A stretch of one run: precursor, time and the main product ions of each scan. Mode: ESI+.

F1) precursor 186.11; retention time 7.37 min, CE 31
# 30-100%
170.02, 167.06, 169.13, 110.16, 168.20
# 10-30%
142.95, 120.08, 139.11, 157.05, 104.14, 123.16
# 0-10%
95.12, 140.08, 151.07

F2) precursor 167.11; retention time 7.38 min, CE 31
# 30-100%
149.06, 121.12, 139.16, 120.10
# 10-30%
138.22, 123.10, 148.24, 107.15, 125.11, 150.11, 124.10
# 0-10%
105.18, 111.18, 126.17

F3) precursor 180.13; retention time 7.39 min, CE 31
# 30-100%
163.14, 134.15, 133.13, 162.07
# 10-30%
150.93, 161.29, 152.19, 135.10
# 0-10%
132.18, 145.09, 137.19, 105.20, 138.11, 121.13

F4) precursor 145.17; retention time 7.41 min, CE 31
# 30-100%
127.05, 85.13
# 10-30%
99.09
# 0-10%
86.13, 103.09

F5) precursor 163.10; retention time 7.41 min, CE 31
# 30-100%
107.14
# 10-30%
89.05, 145.93, 145.07, 117.12, 131.95, 134.02, 144.06
# 0-10%
101.13, 135.01, 119.00, 131.13, 147.11, 118.11

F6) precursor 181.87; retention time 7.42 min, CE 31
# 30-100%
134.17, 133.14, 135.12
# 10-30%
164.01
# 0-10%
154.18, 163.08, 136.19, 153.08, 162.04, 149.03

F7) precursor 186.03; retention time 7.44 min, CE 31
# 30-100%
170.00, 167.05, 110.08, 169.08, 168.20
# 10-30%
142.96, 157.10, 120.09, 139.13
# 0-10%
95.05, 104.14, 123.15, 77.14, 140.09

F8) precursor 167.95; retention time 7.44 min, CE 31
# 30-100%
150.01, 149.10, 121.04, 139.11
# 10-30%
151.17, 140.14, 122.17, 125.08, 107.14, 123.15
# 0-10%
126.07, 105.16, 109.20, 124.06

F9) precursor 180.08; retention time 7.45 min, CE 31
# 30-100%
163.06, 134.14, 133.10, 162.05, 150.95
# 10-30%
152.09, 161.20, 135.09
# 0-10%
132.01, 146.98, 145.02, 123.15, 105.11, 165.18

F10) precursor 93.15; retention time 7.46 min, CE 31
# 30-100%
75.08
# 10-30%
57.10

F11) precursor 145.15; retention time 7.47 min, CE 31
# 30-100%
127.05, 85.14
# 10-30%
99.10
# 0-10%
86.14, 103.18

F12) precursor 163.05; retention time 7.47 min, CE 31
# 30-100%
107.09
# 10-30%
89.08, 145.07, 131.95, 117.06, 134.00, 145.99
# 0-10%
144.02, 101.02, 131.01, 117.99, 119.09, 135.05, 147.12

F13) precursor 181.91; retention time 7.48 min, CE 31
# 30-100%
134.14, 133.10, 135.12
# 10-30%
163.98
# 0-10%
163.08, 154.10, 136.17, 161.98, 153.09, 149.02, 165.05

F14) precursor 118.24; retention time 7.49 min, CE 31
# 30-100%
72.10, 100.06
# 10-30%
101.06, 90.10
# 0-10%
118.06, 75.08, 99.12, 59.22, 58.16, 73.14, 91.18, 87.20, 76.04, 86.16

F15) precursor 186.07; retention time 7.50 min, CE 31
# 30-100%
169.99, 167.09, 110.08, 169.02
# 10-30%
168.09, 142.95, 120.08, 139.14, 157.22, 104.10
# 0-10%
123.22, 140.17, 95.12, 151.20

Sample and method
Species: Rattus norvegicus
MS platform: Thermo Q Exactive Orbitrap
Method: positive mode, reversed phase C18-PFP
Material: brain tissue
Sample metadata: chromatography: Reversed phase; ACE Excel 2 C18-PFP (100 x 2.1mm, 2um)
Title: Cocaine administration and withdrawal
Repository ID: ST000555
